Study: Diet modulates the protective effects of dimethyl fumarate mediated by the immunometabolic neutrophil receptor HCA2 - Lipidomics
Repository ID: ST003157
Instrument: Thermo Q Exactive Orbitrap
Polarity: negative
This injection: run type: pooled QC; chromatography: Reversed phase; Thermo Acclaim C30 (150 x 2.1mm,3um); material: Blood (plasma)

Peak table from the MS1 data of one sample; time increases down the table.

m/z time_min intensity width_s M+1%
1134.7950 29.68 3.5e4 84 -
1030.8185 29.79 3.8e4 49 -
1042.8084 29.88 3.4e4 22 -
772.8839 30.00 3.5e4 42 -
908.8597 30.36 3.2e4 103 -
793.8386 30.56 3.4e4 164 -
483.7971 30.61 3.2e4 57 -
1326.7310 30.72 3.1e4 79 -
1030.8191 30.99 3.1e4 64 -
810.8623 31.10 3.2e4 141 -
1037.8257 31.12 3.6e4 70 -
1165.9589 31.12 3.1e4 97 -
1108.8939 31.19 3.5e4 97 -
876.8709 31.44 3.2e4 11 -
1486.7514 31.48 3.6e4 73 -
634.8891 31.51 3.7e4 7 -
765.8751 31.61 5.7e4 23 -
566.9008 31.66 3.5e4 73 -
688.4297 31.73 3.6e4 153 -
1003.8323 31.75 3.4e4 25 -
1193.9905 31.79 3.6e4 23 -
991.8100 31.79 3.3e4 17 -
1095.8169 31.79 3.2e4 43 -
787.8471 31.81 3.2e4 58 -
1027.8310 32.06 3.3e4 265 -
1217.7770 32.06 3.3e4 35 -
1554.7378 32.12 3.3e4 16 -
702.8766 32.24 3.4e4 75 -
1269.7700 32.33 3.1e4 100 -
696.3970 32.39 5.3e4 42 -
679.3971 32.39 5.3e4 75 -
861.8278 32.39 4.0e4 107 -
684.7466 32.42 4.8e4 7 -
774.7966 32.42 3.9e4 51 -
978.7596 32.42 3.7e4 176 -
565.8005 32.42 3.3e4 20 -
707.8241 32.42 3.1e4 50 -
725.8528 32.49 5.1e4 111 -
733.4627 32.51 6.5e4 354 -
688.7408 32.55 4.8e4 9 -
